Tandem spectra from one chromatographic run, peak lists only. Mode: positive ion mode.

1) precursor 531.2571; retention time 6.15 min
peak_mz: [89.0591, 133.0816, 177.1116, 257.2446, 283.1739, 411.3121, 451.3595, 452.3633, 453.3656, 531.2554]
relInt: [4, 6, 5, 5, 5, 3, 59, 20, 4, 100]

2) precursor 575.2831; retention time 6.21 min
peak_mz: [133.0874, 293.2081, 307.2214, 327.2009, 455.3341, 456.3458, 495.3879, 496.3912, 497.3980, 575.2830]
relInt: [5, 4, 7, 6, 5, 3, 34, 10, 3, 100]

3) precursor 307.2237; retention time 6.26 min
peak_mz: [95.0821, 115.0778, 149.0112, 151.1448, 159.0617, 289.2517, 291.2292, 305.2050, 305.2423, 307.2209]
relInt: [6, 5, 4, 6, 7, 5, 10, 21, 18, 100]

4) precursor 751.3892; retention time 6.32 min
peak_mz: [383.2029, 429.1766, 457.2163, 631.4341, 632.4341, 650.4590, 671.4989, 672.4970, 747.4379, 751.3862]
relInt: [16, 5, 5, 10, 7, 8, 16, 13, 5, 100]

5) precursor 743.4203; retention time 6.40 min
peak_mz: [89.0434, 213.1596, 249.1057, 287.1468, 335.0790, 355.4085, 383.2086, 457.2215, 458.2296, 554.7054]
relInt: [20, 21, 22, 21, 28, 23, 88, 100, 29, 20]

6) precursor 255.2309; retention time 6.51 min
peak_mz: [97.1065, 173.1328, 179.1769, 191.1796, 197.1987, 209.1840, 215.1956, 223.1991, 233.2176, 255.2341]
relInt: [25, 34, 17, 41, 13, 25, 35, 15, 14, 100]

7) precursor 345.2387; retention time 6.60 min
peak_mz: [117.0524, 157.1030, 173.0990, 203.1847, 301.2162, 326.3065, 326.3437, 343.2191, 343.2892, 345.2383]
relInt: [2, 1, 1, 1, 14, 1, 3, 4, 1, 100]

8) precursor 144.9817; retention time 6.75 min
peak_mz: [121.9663, 122.9733, 131.9619, 144.9847]
relInt: [100, 10, 18, 93]

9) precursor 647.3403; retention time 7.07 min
peak_mz: [133.0846, 239.0868, 265.1037, 347.2462, 355.2791, 527.3911, 528.3945, 567.4457, 568.4520, 647.3410]
relInt: [1, 1, 1, 1, 1, 8, 2, 4, 1, 100]

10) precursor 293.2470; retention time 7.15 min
peak_mz: [93.0679, 109.0996, 111.1151, 117.0656, 143.1107, 165.1304, 167.1405, 181.1222, 195.1413, 261.2211]
relInt: [50, 31, 22, 22, 27, 22, 24, 33, 26, 100]

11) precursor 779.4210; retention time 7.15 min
peak_mz: [133.0850, 441.2216, 659.4706, 660.4772, 679.4806, 693.9822, 699.5244, 777.4677, 777.5119, 779.4206]
relInt: [3, 10, 7, 5, 4, 5, 3, 8, 5, 100]

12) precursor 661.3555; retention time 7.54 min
peak_mz: [239.0865, 265.1013, 337.1053, 347.2587, 348.2660, 541.4071, 542.4077, 581.4051, 581.4637, 661.3569]
relInt: [1, 1, 1, 2, 1, 11, 2, 1, 3, 100]

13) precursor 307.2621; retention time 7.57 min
peak_mz: [81.0693, 95.0896, 109.1003, 137.0940, 145.0990, 151.1440, 193.1577, 237.1792, 272.2458, 307.2656]
relInt: [20, 12, 12, 12, 18, 13, 19, 18, 11, 100]

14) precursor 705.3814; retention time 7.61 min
peak_mz: [335.2558, 337.1028, 391.2935, 585.4290, 586.4370, 625.4832, 626.4938, 703.4703, 703.5085, 705.3829]
relInt: [4, 1, 1, 10, 4, 5, 1, 2, 2, 100]

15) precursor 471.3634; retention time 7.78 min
peak_mz: [135.1188, 149.0984, 219.1687, 231.2142, 268.1207, 411.3467, 449.2436, 469.2867, 469.3437, 471.3614]
relInt: [6, 12, 5, 5, 5, 5, 5, 5, 6, 100]

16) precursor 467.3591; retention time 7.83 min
peak_mz: [123.1139, 183.0987, 233.1577, 407.3252, 408.3271, 465.3380, 467.3605]
relInt: [5, 6, 6, 100, 17, 17, 59]

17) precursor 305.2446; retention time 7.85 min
peak_mz: [130.0727, 131.9604, 161.1242, 164.1521, 259.2015, 263.2018, 289.2658, 305.2436]
relInt: [14, 17, 4, 14, 9, 15, 7, 100]

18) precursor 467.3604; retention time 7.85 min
peak_mz: [95.0809, 187.1344, 209.1023, 239.1451, 239.2345, 313.2662, 407.3195, 408.3413, 465.3185, 465.3668]
relInt: [8, 8, 9, 9, 8, 12, 19, 15, 100, 12]

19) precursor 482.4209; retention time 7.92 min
peak_mz: [85.0287, 140.0665, 225.1077, 255.2184, 282.2766, 303.3071, 321.3202, 423.3403, 480.3532, 482.4192]
relInt: [8, 5, 6, 5, 6, 7, 5, 8, 5, 100]

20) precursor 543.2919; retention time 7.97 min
peak_mz: [291.1939, 311.2929, 385.3531, 419.3079, 423.3504, 463.4126, 465.4004, 541.3477, 541.3845, 543.2915]
relInt: [2, 2, 2, 2, 3, 4, 2, 4, 3, 100]

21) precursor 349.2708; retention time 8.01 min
peak_mz: [111.1145, 125.0939, 189.1093, 205.1304, 227.2008, 231.0915, 302.2440, 347.1961, 347.2497, 349.2678]
relInt: [12, 10, 13, 6, 7, 10, 9, 12, 23, 100]

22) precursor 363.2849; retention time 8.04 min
peak_mz: [93.0683, 163.1145, 179.1747, 249.1821, 273.2514, 297.2475, 297.2729, 321.0185, 361.3011, 363.2853]
relInt: [17, 13, 14, 12, 12, 12, 12, 12, 19, 100]

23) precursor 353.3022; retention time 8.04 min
peak_mz: [123.1194, 179.1447, 252.2433, 289.2519, 307.2654, 313.2877, 331.2975, 332.3136, 351.2982, 353.2983]
relInt: [19, 32, 19, 25, 100, 27, 43, 27, 30, 58]

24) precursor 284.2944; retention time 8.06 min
peak_mz: [101.0557, 103.0720, 109.1003, 113.1306, 170.1972, 209.0652, 242.2772, 243.1272, 243.2331, 244.2277]
relInt: [35, 47, 47, 75, 39, 35, 37, 44, 100, 37]

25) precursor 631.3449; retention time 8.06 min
peak_mz: [109.0668, 195.1273, 225.1810, 419.3058, 511.3911, 511.4319, 551.3889, 628.4479, 629.4321, 631.3452]
relInt: [2, 2, 2, 2, 11, 2, 6, 3, 7, 100]

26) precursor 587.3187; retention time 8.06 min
peak_mz: [237.0014, 249.1510, 252.1850, 281.2079, 313.3155, 507.3740, 507.4242, 509.4128, 585.4360, 587.3204]
relInt: [3, 3, 3, 4, 3, 3, 7, 3, 5, 100]

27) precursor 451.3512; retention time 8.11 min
peak_mz: [107.0833, 109.0621, 118.0821, 169.0833, 177.1530, 247.1603, 257.1892, 297.1392, 391.3282, 412.6866]
relInt: [67, 75, 71, 100, 62, 98, 81, 71, 72, 72]

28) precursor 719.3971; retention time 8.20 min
peak_mz: [194.1319, 239.0902, 297.2245, 340.2224, 599.4487, 600.4479, 601.4586, 639.4969, 717.4865, 719.4000]
relInt: [1, 1, 1, 1, 8, 4, 1, 2, 2, 100]

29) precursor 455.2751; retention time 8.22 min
peak_mz: [91.0503, 111.0850, 186.0787, 230.9639, 265.1974, 301.1385, 341.1608, 389.3524, 453.3174, 453.3563]
relInt: [58, 71, 100, 64, 54, 57, 62, 54, 53, 53]

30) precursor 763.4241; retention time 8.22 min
peak_mz: [99.0459, 183.1006, 213.1544, 419.2489, 487.3312, 643.4732, 644.4741, 760.5148, 761.5174, 763.4231]
relInt: [3, 3, 3, 3, 3, 7, 6, 3, 10, 100]

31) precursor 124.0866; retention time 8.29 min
peak_mz: [105.9542, 124.0862]
relInt: [2, 100]

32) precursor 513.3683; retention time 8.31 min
peak_mz: [81.0307, 115.1109, 117.0904, 173.1525, 175.1330, 185.1329, 214.1554, 231.1956, 233.1738, 429.2809]
relInt: [26, 63, 35, 100, 27, 15, 19, 26, 18, 12]

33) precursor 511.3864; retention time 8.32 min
peak_mz: [81.0302, 115.1118, 117.0901, 173.1530, 175.1312, 214.1565, 231.1948, 233.1741, 371.2401, 509.3776]
relInt: [21, 63, 35, 100, 23, 8, 33, 31, 13, 8]

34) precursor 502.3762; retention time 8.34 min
peak_mz: [101.0940, 115.0738, 115.1101, 116.1150, 117.0914, 173.1529, 175.1326, 233.1746, 234.1794, 291.2176]
relInt: [7, 9, 42, 7, 100, 60, 44, 34, 8, 13]

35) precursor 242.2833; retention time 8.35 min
peak_mz: [174.1140, 242.2860]
relInt: [18, 100]

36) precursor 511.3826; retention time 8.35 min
peak_mz: [81.0308, 115.1111, 117.0902, 173.1530, 175.1340, 214.1531, 231.1945, 233.1755, 249.2032, 509.3805]
relInt: [24, 59, 52, 100, 33, 18, 36, 14, 13, 18]

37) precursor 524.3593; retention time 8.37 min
peak_mz: [99.0357, 101.0958, 136.1248, 141.0907, 173.1535, 174.1542, 231.1567, 327.2281, 506.4575, 524.3614]
relInt: [11, 13, 11, 14, 47, 16, 12, 11, 11, 100]

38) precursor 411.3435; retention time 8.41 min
peak_mz: [169.1003, 189.1748, 226.0443, 236.2058, 266.2613, 349.2668, 395.3796, 409.2189, 409.2538, 411.3429]
relInt: [1, 2, 1, 1, 1, 1, 1, 2, 1, 100]

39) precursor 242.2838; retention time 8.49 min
peak_mz: [109.1014, 153.1649, 184.1021, 242.2864]
relInt: [11, 7, 7, 100]

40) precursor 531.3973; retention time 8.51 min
peak_mz: [101.0963, 115.0754, 115.1114, 117.0903, 118.0948, 173.1534, 174.1569, 175.1319, 233.1740, 291.2150]
relInt: [7, 13, 63, 100, 7, 72, 8, 77, 54, 22]

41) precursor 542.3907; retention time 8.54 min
peak_mz: [81.0314, 115.1106, 117.0893, 173.1522, 175.1314, 214.1533, 231.1944, 233.1730, 371.2370, 429.2802]
relInt: [16, 69, 37, 100, 27, 28, 41, 33, 17, 15]

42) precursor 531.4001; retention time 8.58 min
peak_mz: [115.1111, 117.0912, 173.1541, 174.1583, 175.1302, 231.1953, 233.1770, 278.2556, 291.2117, 529.4006]
relInt: [52, 88, 100, 19, 78, 12, 59, 14, 48, 13]

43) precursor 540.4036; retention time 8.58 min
peak_mz: [115.1110, 117.0912, 173.1528, 175.1300, 233.1777, 282.2765, 283.2828, 289.2351, 371.2260, 538.5406]
relInt: [47, 18, 100, 26, 25, 46, 18, 18, 16, 17]

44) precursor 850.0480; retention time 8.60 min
peak_mz: [281.2479, 299.9253, 432.9222, 533.3800, 655.9750, 675.9777, 808.0024, 809.0073, 847.6024, 850.0401]
relInt: [11, 10, 11, 9, 11, 11, 100, 17, 15, 27]

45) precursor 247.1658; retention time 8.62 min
peak_mz: [124.0875, 206.1570, 247.1635]
relInt: [100, 8, 50]

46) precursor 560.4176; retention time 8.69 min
peak_mz: [115.0738, 115.1113, 117.0907, 173.1528, 174.1551, 175.1323, 231.1932, 233.1738, 291.2174, 349.2555]
relInt: [9, 70, 100, 69, 7, 71, 8, 39, 18, 10]

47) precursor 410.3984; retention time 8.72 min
peak_mz: [128.0760, 137.0515, 225.1842, 269.2508, 295.1573, 375.9478, 381.1720, 393.3691, 408.3007]
relInt: [37, 46, 40, 60, 30, 16, 32, 100, 27]

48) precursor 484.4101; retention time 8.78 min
peak_mz: [103.0743, 107.0855, 180.1381, 220.2121, 231.1378, 250.2506, 331.2370, 449.3799, 464.4478, 484.4077]
relInt: [21, 31, 16, 15, 17, 37, 19, 17, 28, 100]

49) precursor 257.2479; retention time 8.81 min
peak_mz: [104.0774, 115.0769, 126.1019, 153.1654, 199.0853, 199.1288, 215.1935, 239.0891, 239.2392, 257.2446]
relInt: [20, 15, 15, 20, 15, 13, 17, 14, 12, 100]

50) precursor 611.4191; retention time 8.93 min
peak_mz: [115.1108, 116.1129, 117.0900, 173.1523, 175.1317, 231.1973, 233.1731, 291.2139, 342.7714, 611.4221]
relInt: [7, 8, 10, 27, 8, 14, 10, 6, 6, 100]

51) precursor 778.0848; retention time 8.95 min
peak_mz: [117.0893, 175.1310, 220.0237, 269.2538, 409.9531, 521.9677, 694.0100, 736.0463, 775.5863, 778.0875]
relInt: [83, 63, 23, 25, 23, 33, 100, 34, 21, 57]

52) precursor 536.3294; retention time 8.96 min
peak_mz: [95.0811, 108.0875, 175.1308, 233.1747, 253.0443, 280.2673, 282.2867, 298.2682, 309.1138, 478.2920]
relInt: [41, 33, 40, 31, 58, 100, 50, 40, 28, 51]

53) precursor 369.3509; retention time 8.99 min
peak_mz: [133.0981, 161.0923, 189.1261, 189.1663, 191.1792, 241.1817, 243.2071, 355.1283, 367.3331, 369.3545]
relInt: [16, 15, 20, 24, 16, 16, 16, 17, 41, 100]

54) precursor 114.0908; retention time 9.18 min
peak_mz: [113.0586, 114.0904]
relInt: [10, 100]

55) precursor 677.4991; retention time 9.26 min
peak_mz: [115.1108, 117.0894, 173.1529, 174.1549, 175.1329, 231.1946, 233.1745, 291.2146, 349.2574, 465.3390]
relInt: [71, 46, 100, 11, 41, 23, 39, 27, 16, 12]

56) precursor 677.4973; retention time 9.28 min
peak_mz: [115.1112, 116.1141, 117.0904, 173.1530, 174.1559, 175.1323, 231.1933, 233.1741, 291.2164, 349.2600]
relInt: [74, 11, 60, 100, 17, 42, 32, 51, 28, 18]

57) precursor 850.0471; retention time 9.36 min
peak_mz: [117.0912, 175.1341, 233.1732, 291.2128, 299.9261, 543.9603, 675.9838, 808.0006, 809.0071, 850.0460]
relInt: [17, 15, 17, 8, 6, 6, 13, 100, 18, 53]

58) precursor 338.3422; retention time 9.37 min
peak_mz: [111.0804, 127.1480, 142.1250, 170.1575, 181.1210, 252.0287, 281.2470, 303.3291, 321.2366, 338.3457]
relInt: [23, 22, 29, 21, 23, 23, 21, 30, 23, 100]

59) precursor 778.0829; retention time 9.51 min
peak_mz: [165.1266, 185.1482, 283.2630, 291.2149, 321.9269, 693.9939, 694.9901, 736.0306, 737.0283, 778.0757]
relInt: [21, 19, 18, 24, 23, 100, 36, 42, 20, 55]

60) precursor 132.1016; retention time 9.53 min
peak_mz: [120.9621, 121.9642, 122.0561, 132.0983]
relInt: [12, 100, 11, 63]

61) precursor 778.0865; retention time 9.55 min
peak_mz: [89.0572, 243.1227, 281.2457, 449.9433, 561.9685, 693.9979, 695.0058, 736.0275, 775.5599, 778.0833]
relInt: [12, 9, 9, 9, 16, 100, 21, 25, 11, 28]

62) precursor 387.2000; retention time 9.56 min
peak_mz: [101.0597, 136.0826, 169.1612, 174.9888, 251.2328, 291.1951, 299.2664, 341.1839, 341.9665, 385.2957]
relInt: [78, 54, 57, 44, 11, 59, 35, 42, 51, 100]

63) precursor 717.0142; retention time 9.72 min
peak_mz: [115.1113, 117.0902, 173.1525, 174.1565, 175.1325, 214.1544, 231.1939, 233.1724, 243.1749, 272.1958]
relInt: [56, 25, 100, 10, 17, 13, 26, 17, 12, 10]

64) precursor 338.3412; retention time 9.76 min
peak_mz: [143.0026, 167.1056, 193.1920, 231.1124, 241.0050, 241.2364, 321.3173, 322.3146, 336.1829, 338.3372]
relInt: [13, 14, 9, 14, 14, 12, 11, 11, 10, 100]

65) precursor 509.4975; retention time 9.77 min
peak_mz: [226.2157, 243.2414, 254.2462, 271.2737, 281.3092, 282.2756, 303.2661, 311.3044, 376.0666, 509.4982]
relInt: [50, 22, 77, 37, 24, 100, 24, 23, 23, 54]

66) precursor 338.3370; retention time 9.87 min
peak_mz: [95.0862, 135.0773, 169.0503, 190.1328, 303.3119, 308.1575, 315.1366, 319.2177, 321.3159, 338.3399]
relInt: [24, 18, 26, 20, 13, 13, 7, 20, 17, 100]

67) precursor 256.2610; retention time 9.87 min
peak_mz: [141.1048, 173.0956, 175.1153, 239.1962, 239.8370, 256.2602]
relInt: [15, 14, 17, 19, 4, 100]

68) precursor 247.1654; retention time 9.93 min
peak_mz: [124.0856, 125.0885, 206.1371, 247.1638]
relInt: [100, 10, 6, 79]

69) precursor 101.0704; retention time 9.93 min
peak_mz: [100.9501, 101.0703, 101.1103, 101.5558]
relInt: [13, 100, 10, 2]

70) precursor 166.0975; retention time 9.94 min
peak_mz: [97.1013, 124.0787, 166.0951]
relInt: [18, 21, 100]

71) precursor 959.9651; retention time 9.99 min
peak_mz: [229.9204, 261.1452, 318.9377, 397.1231, 472.1511, 473.8067, 597.6985, 616.8757, 713.9709, 959.9636]
relInt: [2, 2, 3, 3, 2, 3, 2, 3, 3, 100]

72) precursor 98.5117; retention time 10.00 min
peak_mz: [87.0035, 96.0102, 97.0069]
relInt: [100, 60, 57]

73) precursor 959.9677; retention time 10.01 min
peak_mz: [248.9028, 321.2084, 354.1360, 401.0175, 502.6573, 523.1356, 827.3160, 874.6135, 878.7401, 959.9630]
relInt: [2, 3, 2, 2, 3, 2, 3, 3, 2, 100]

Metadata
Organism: Homo sapiens
MS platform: maXis
Preparation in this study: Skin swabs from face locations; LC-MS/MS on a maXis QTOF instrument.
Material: facial skin swab
Treatment: Colgate facial cleanser
Time: day 14, 88 hours after use
Dataset: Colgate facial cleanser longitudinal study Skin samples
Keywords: Facial cleanser, skin, temporal
MassIVE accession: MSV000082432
